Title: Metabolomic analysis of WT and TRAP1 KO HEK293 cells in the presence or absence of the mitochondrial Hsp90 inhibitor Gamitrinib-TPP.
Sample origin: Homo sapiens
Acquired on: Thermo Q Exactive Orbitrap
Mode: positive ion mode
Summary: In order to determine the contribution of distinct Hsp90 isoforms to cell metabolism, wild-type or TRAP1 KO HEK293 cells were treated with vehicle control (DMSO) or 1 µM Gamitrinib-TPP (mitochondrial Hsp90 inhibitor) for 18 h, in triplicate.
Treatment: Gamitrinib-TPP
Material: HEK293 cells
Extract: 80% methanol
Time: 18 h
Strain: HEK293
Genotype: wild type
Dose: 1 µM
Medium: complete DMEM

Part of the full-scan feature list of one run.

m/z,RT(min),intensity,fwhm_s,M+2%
169.058,10.84,4.0e7,14,1
86.096,10.84,1.8e6,18,-
147.063,10.84,5.9e5,16,-
147.099,10.84,4.6e5,18,-
213.098,10.84,3.1e5,28,-
185.032,10.86,6.1e6,15,-
151.047,10.86,2.1e6,15,-
337.109,10.86,1.1e6,9,-
76.039,10.86,8.5e5,4,-
361.182,10.86,4.7e5,15,-
338.037,10.86,4.1e5,12,-
191.040,10.88,4.1e6,12,-
248.035,10.88,8.4e5,11,-
359.091,10.88,8.3e5,9,-
207.014,10.88,6.9e5,11,-
147.056,10.88,4.9e5,19,-
527.142,10.88,3.9e5,7,-
294.118,10.88,3.8e5,12,-
318.129,10.90,3.7e6,13,-
273.108,10.90,9.5e5,12,-
178.059,10.90,5.1e5,11,-
234.077,10.90,3.9e5,15,-
147.095,10.90,3.8e5,14,-
170.058,10.92,5.6e6,11,-
83.060,10.92,2.1e6,22,-
291.118,10.92,2.0e6,13,-
192.040,10.92,3.7e5,11,-
316.127,10.92,3.3e5,11,-
76.039,10.94,5.1e6,8,-
133.061,10.94,4.6e6,12,-
118.086,10.94,3.1e6,20,-
104.071,10.94,1.5e6,12,-
86.096,10.94,1.5e6,8,-
155.042,10.94,8.5e5,7,-
311.134,10.94,6.6e5,25,-
117.066,10.94,4.7e5,8,-
136.062,10.94,3.5e5,115,-
125.071,10.96,7.3e5,323,13
177.025,10.96,5.4e5,8,-
306.062,10.96,4.6e5,18,-
114.091,10.98,2.3e6,32,-
686.098,11.04,4.8e5,16,-
86.096,11.06,9.2e5,12,-
309.129,11.08,3.8e7,24,-
664.116,11.08,3.2e6,12,7
284.080,11.08,1.4e6,21,5
347.085,11.10,2.6e6,12,7
353.093,11.10,5.3e5,18,-
331.111,11.12,1.9e7,13,2
639.233,11.12,3.9e5,10,-
83.060,11.14,2.0e6,29,-
227.114,11.16,1.0e6,14,-
206.077,11.16,3.3e5,47,-
105.042,11.20,4.8e5,41,-
272.080,11.22,9.3e5,14,4
106.050,11.24,3.4e6,15,-
150.014,11.24,4.0e5,11,-
260.074,11.26,9.0e6,11,1
238.092,11.26,4.3e6,14,1
198.085,11.26,1.0e6,11,-
276.048,11.26,7.8e5,11,7
282.056,11.26,3.9e5,10,-
104.071,11.30,6.5e5,16,-
176.103,11.32,4.5e6,15,1
290.085,11.32,1.0e6,11,-
220.081,11.32,9.6e5,17,-
365.105,11.32,4.2e5,31,-
234.097,11.32,3.5e5,13,-
270.064,11.32,3.2e5,14,-
252.108,11.34,1.3e6,13,2
268.103,11.34,1.3e6,13,-
159.076,11.34,1.2e6,15,-
348.070,11.34,9.7e5,15,2
352.054,11.34,4.6e5,25,5
317.095,11.37,3.6e5,13,-
308.091,11.45,8.7e7,14,4
615.175,11.45,1.9e6,12,10
84.044,11.45,4.1e5,8,-
120.066,11.45,3.8e5,102,-
233.059,11.45,3.3e5,17,-
306.075,11.45,3.1e5,18,-
179.048,11.48,7.3e5,14,-
184.084,11.48,5.0e5,11,-
367.139,11.50,2.6e6,11,3
491.157,11.50,2.2e6,11,3
637.157,11.50,1.1e6,14,12
184.065,11.50,7.0e5,12,-
148.052,11.50,6.0e5,17,-
308.076,11.50,5.5e5,13,-
114.091,11.52,2.3e6,34,-
245.113,11.52,2.1e6,13,-
513.139,11.52,1.4e6,14,-
339.108,11.52,3.7e5,12,-
185.071,11.52,3.3e5,21,-
184.082,11.54,7.8e5,20,-
184.080,11.54,5.1e5,18,-
330.073,11.56,8.6e6,21,5
84.044,11.56,3.0e6,6,-
346.047,11.56,1.6e6,20,11
148.053,11.56,1.1e6,13,-
184.073,11.58,1.1e8,20,1
262.050,11.58,5.1e6,21,4
399.144,11.58,1.8e6,21,6
156.042,11.58,1.1e6,21,-
617.140,11.58,3.3e5,11,-
102.055,11.60,4.1e6,7,-
595.158,11.60,4.4e5,13,-
148.072,11.60,4.2e5,14,-
148.055,11.62,2.5e6,12,-
83.060,11.62,2.1e6,44,-
130.159,11.62,6.6e5,683,-
340.028,11.62,5.8e5,18,6
212.095,11.64,3.1e6,18,-
131.053,11.64,2.9e6,14,-
114.091,11.64,2.3e6,9,-
206.055,11.64,2.2e6,26,-
118.086,11.64,1.1e6,16,-
131.034,11.64,6.2e5,8,-
126.022,11.64,4.6e5,11,-
493.123,11.64,3.9e5,17,-
561.197,11.64,3.9e5,15,-
222.029,11.64,3.3e5,22,-
148.060,11.66,3.8e8,14,1
130.050,11.66,5.8e7,14,1
102.055,11.66,5.0e6,8,-
171.076,11.66,4.7e6,17,-
84.044,11.66,4.2e6,7,-
149.058,11.66,1.5e6,14,-
435.128,11.68,2.4e6,13,4
295.113,11.68,6.7e5,14,-
310.113,11.68,6.1e5,9,-
288.074,11.70,7.4e6,15,6
131.034,11.70,5.6e5,7,-
184.066,11.70,3.5e5,7,-
471.141,11.70,3.0e5,14,-
310.056,11.72,1.9e6,15,4
158.154,11.72,1.3e6,968,-
332.038,11.72,5.6e5,15,-
332.095,11.72,5.0e5,9,-
270.064,11.72,5.0e5,15,-
168.032,11.72,3.2e5,14,-
170.042,11.74,6.2e5,14,-
123.055,11.74,5.3e5,265,-
126.022,11.74,3.7e5,7,-
231.097,11.76,4.8e5,14,-
144.066,11.78,3.5e5,12,-
162.076,11.80,3.5e6,12,-
192.024,11.80,1.2e6,17,-
285.119,11.88,4.8e5,15,-
134.045,11.90,3.3e6,13,1
178.009,11.90,4.5e5,12,-
309.165,11.96,1.0e6,19,-
255.059,11.96,4.2e5,12,-
212.053,12.00,3.4e6,12,1
228.027,12.00,3.6e5,12,7
470.144,12.02,1.9e6,14,3
234.077,12.02,6.9e5,20,5
292.103,12.04,1.1e6,14,2
492.126,12.04,4.8e5,12,-
169.058,12.04,3.5e5,22,-
310.113,12.07,6.9e6,14,2
332.095,12.07,1.3e6,12,2
105.042,12.07,9.0e5,26,-
244.079,12.07,5.4e5,12,-
271.104,12.07,3.1e5,14,-
118.086,12.09,1.1e6,433,-
104.071,12.09,7.4e5,63,-
203.053,12.09,7.1e5,14,-
173.021,12.26,6.7e5,13,-
276.119,12.26,5.6e5,14,-
220.019,12.26,4.3e5,10,-
198.037,12.28,5.4e5,11,-
242.077,12.28,5.1e5,13,-
245.057,12.30,1.1e6,9,4
492.126,12.34,7.4e5,11,3
223.075,12.40,1.1e7,15,5
470.144,12.40,4.0e6,13,3
434.110,12.40,8.9e5,12,5
445.061,12.40,8.8e5,16,-
656.096,12.40,3.9e5,12,-
185.077,12.40,3.2e5,16,-
134.027,12.40,3.1e5,15,-
216.014,12.42,6.0e5,20,-
104.071,12.42,6.0e5,17,-
212.043,12.44,6.0e7,13,1
132.077,12.44,3.2e6,15,-
234.025,12.44,1.7e6,20,-
213.040,12.44,6.4e5,12,-
290.020,12.44,3.1e5,16,-
423.078,12.46,3.7e6,11,2
634.114,12.46,8.7e5,11,5
262.050,12.46,7.0e5,15,4
132.102,12.46,4.6e5,393,-
114.066,12.46,3.1e5,22,-
337.171,12.48,1.0e7,15,2
212.095,12.48,2.0e6,15,5
212.051,12.48,3.1e5,12,-
263.124,12.52,6.9e5,12,-
309.165,12.54,3.6e6,12,-
428.036,12.54,1.9e6,19,3
